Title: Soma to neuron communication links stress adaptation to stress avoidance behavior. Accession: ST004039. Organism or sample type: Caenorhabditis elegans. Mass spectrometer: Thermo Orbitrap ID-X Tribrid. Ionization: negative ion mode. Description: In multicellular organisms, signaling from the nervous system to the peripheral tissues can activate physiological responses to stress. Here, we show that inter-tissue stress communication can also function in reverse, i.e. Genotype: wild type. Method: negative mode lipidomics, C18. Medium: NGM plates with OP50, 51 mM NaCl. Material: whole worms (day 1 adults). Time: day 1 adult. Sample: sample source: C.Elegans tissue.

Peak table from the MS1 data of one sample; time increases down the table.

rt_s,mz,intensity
242,623.4887,5.4e4
242,915.5419,5.1e4
244,435.1510,1.3e5
244,930.5675,7.6e4
244,300.1532,5.3e4
245,376.1838,2.6e5
245,259.2428,1.6e5
245,784.4764,1.5e5
245,402.3220,1.3e5
245,429.3217,1.3e5
245,511.4363,9.7e4
245,808.4763,9.3e4
245,417.3005,7.8e4
245,532.2128,7.0e4
245,666.3983,6.5e4
245,772.4758,5.6e4
245,845.5000,5.0e4
247,452.3143,4.4e5
247,562.3122,3.1e5
247,451.3789,1.4e5
247,477.3209,1.3e5
247,457.2955,1.1e5
247,359.1530,1.0e5
247,415.2698,5.9e4
247,455.2647,5.3e4
247,828.4660,5.0e4
248,758.4599,1.0e5
248,403.1605,6.6e4
248,559.3498,6.4e4
248,565.2865,5.6e4
250,506.3247,4.6e5
250,826.4862,1.1e5
250,800.4708,5.9e4
250,360.1741,5.3e4
250,453.2337,5.0e4
251,323.2202,2.5e5
251,900.5380,1.4e5
251,569.1366,1.1e5
251,899.5260,9.1e4
251,829.5054,6.5e4
251,537.4520,6.1e4
251,483.3322,5.1e4
253,372.3115,4.0e5
253,329.2483,1.9e5
253,753.4491,1.3e5
253,330.1638,6.0e4
253,295.1185,6.0e4
253,487.2180,5.7e4
253,545.3692,5.7e4
253,421.2439,5.4e4
253,481.2288,5.1e4
253,310.2023,4.9e4
254,476.3141,2.6e5
254,509.4206,2.0e5
254,443.2387,1.6e5
254,635.5251,1.5e5
254,844.4964,1.0e5
254,461.2752,8.6e4
254,417.3124,8.3e4
254,618.3770,8.1e4
254,508.2129,7.2e4
254,485.2389,6.9e4
254,846.5116,6.2e4
254,656.3928,6.2e4
254,495.4413,6.2e4
254,426.2316,5.9e4
254,429.1762,5.8e4
254,535.3119,5.2e4
254,551.2706,5.1e4
254,513.2701,4.8e4
256,465.1982,1.2e5
256,609.5094,1.2e5
256,293.0699,1.1e5
256,591.3020,5.8e4
256,349.1863,5.5e4
257,596.3931,1.6e5
257,395.3526,1.3e5
257,355.3213,1.1e5
257,604.3613,9.3e4
257,479.4101,8.7e4
259,281.1393,7.0e4
259,510.4241,6.9e4
259,396.3478,6.7e4
259,706.4295,5.7e4
259,529.3014,4.7e4
260,382.3322,3.2e5
260,892.5333,1.5e5
260,499.3999,1.1e5
260,650.4035,9.0e4
260,854.5175,6.8e4
262,606.3775,1.3e5
262,421.3437,1.3e5
262,898.5447,6.5e4
262,255.2416,6.2e4
262,258.1062,5.7e4
264,313.2746,2.3e5
264,796.4758,1.2e5
264,521.2241,8.0e4
265,918.5480,2.4e5
265,359.1532,2.3e5
265,584.2200,1.5e5
265,667.2819,1.3e5
265,635.2171,1.0e5
265,681.2066,6.9e4
265,827.4901,6.8e4
265,670.4086,6.2e4
265,557.2012,5.5e4
267,542.2908,1.1e5
267,563.2352,9.7e4
267,459.2418,5.4e4
268,432.3326,2.4e5
268,340.2854,1.1e5
268,798.4914,8.5e4
268,418.2159,7.5e4
268,295.2277,6.2e4
268,376.1690,6.0e4
268,784.4759,6.0e4
268,880.5327,6.0e4
270,894.5489,3.6e5
270,644.3926,1.9e5
270,493.2475,1.2e5
270,549.2916,8.6e4
270,285.9997,5.9e4
270,376.2055,5.7e4
270,882.5485,5.5e4
270,786.4913,5.4e4
271,305.2600,2.7e5
271,305.2375,2.4e5
271,490.3300,2.2e5
271,469.2543,1.0e5
271,475.2907,6.8e4
271,403.2697,6.3e4
271,501.2336,6.1e4
271,485.3285,5.9e4
271,519.3171,5.2e4
273,367.2275,1.3e5
273,327.2903,1.1e5
273,830.5173,7.6e4
273,327.1080,5.9e4
273,507.2444,5.2e4
273,491.2129,5.0e4
273,315.2176,4.9e4
274,548.3331,3.9e5
274,441.3218,1.2e5
274,409.3683,9.3e4
274,842.5174,8.0e4
274,471.2231,7.6e4
274,523.4363,6.8e4
274,463.2545,6.2e4
274,413.2540,6.0e4
274,878.5538,6.0e4
274,339.1809,6.0e4
274,595.4938,5.4e4
274,565.2863,5.4e4
274,441.2490,5.3e4
274,515.3220,4.8e4
276,463.2181,1.2e5
276,912.5591,1.0e5
276,447.3144,8.5e4
276,375.2385,5.4e4
276,868.5329,5.3e4
277,267.2411,4.8e5
277,535.4728,3.9e5
277,403.3061,3.6e5
277,619.4723,2.3e5
277,431.2385,2.1e5
277,928.5542,2.0e5
277,449.2028,1.8e5
277,267.2455,1.7e5
277,523.4727,8.9e4
277,454.3979,7.5e4
277,339.2536,6.3e4
277,308.2587,6.0e4
279,604.3626,8.3e4
280,916.5327,3.5e5
280,577.2326,2.1e5
280,876.5603,5.8e4
280,453.2338,5.0e4
282,943.3727,3.1e5
282,313.0783,1.6e5
282,541.3674,1.3e5
282,435.1511,1.1e5
282,396.3479,6.3e4
283,424.3873,1.4e5
283,910.5443,7.2e4
283,515.2858,5.4e4
283,860.5636,5.0e4
283,871.5524,4.9e4
285,299.0059,4.8e4
286,331.2641,1.3e5
286,369.3370,1.1e5
286,513.4157,8.8e4
286,417.3006,7.7e4
286,832.5332,5.1e4
286,471.3324,4.9e4
288,856.5333,1.9e5
288,810.4913,1.1e5
288,515.2492,5.0e4
289,423.3839,4.7e5
289,503.2135,1.8e5
